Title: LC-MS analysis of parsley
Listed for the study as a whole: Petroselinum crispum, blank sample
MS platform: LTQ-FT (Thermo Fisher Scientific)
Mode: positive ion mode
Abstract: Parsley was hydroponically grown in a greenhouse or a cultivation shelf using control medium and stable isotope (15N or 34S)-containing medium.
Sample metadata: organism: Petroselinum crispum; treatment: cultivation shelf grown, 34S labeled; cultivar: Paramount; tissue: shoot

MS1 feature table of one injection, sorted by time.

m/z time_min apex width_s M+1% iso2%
670.666 48.56 3.2e4 7 - -
680.188 48.56 2.9e4 8 - -
670.625 48.56 2.9e4 13 - -
170.232 48.56 2.9e4 8 - -
680.141 48.56 2.9e4 9 - -
227.620 48.56 2.9e4 8 - -
677.173 48.56 2.8e4 11 - -
136.237 48.56 2.7e4 11 - -
677.184 48.56 2.7e4 9 - -
193.311 48.56 2.7e4 8 - -
123.286 48.56 2.7e4 8 - -
681.293 48.56 2.7e4 9 33 -
136.438 48.56 2.6e4 11 - -
193.069 48.56 2.6e4 8 - -
683.206 48.56 2.5e4 9 39 -
136.439 48.56 2.5e4 24 - -
136.317 48.56 2.4e4 8 - -
275.417 48.56 2.4e4 8 - -
682.028 48.56 2.3e4 8 - -
581.524 48.56 2.3e4 7 - -
681.020 48.56 2.3e4 20 77 -
136.236 48.56 2.2e4 13 - -
226.952 48.56 2.1e4 8 - -
226.948 48.56 2.1e4 9 70 -
170.171 48.56 2.0e4 8 - -
113.560 48.56 2.0e4 8 - -
681.049 48.56 2.0e4 37 37 -
679.187 48.56 1.9e4 13 - -
670.608 48.56 1.9e4 17 - -
1365.378 48.56 1.9e4 30 - -
682.383 48.56 1.8e4 30 - -
227.168 48.56 1.8e4 8 - -
136.319 48.56 1.7e4 8 - -
170.170 48.56 1.6e4 8 - -
339.838 48.56 1.6e4 8 - -
480.393 48.56 1.6e4 7 - -
719.134 48.56 1.6e4 13 - -
170.234 48.59 1.9e4 8 - -
736.596 48.59 1.9e4 31 - -
301.073 48.62 1.1e5 20 12 -
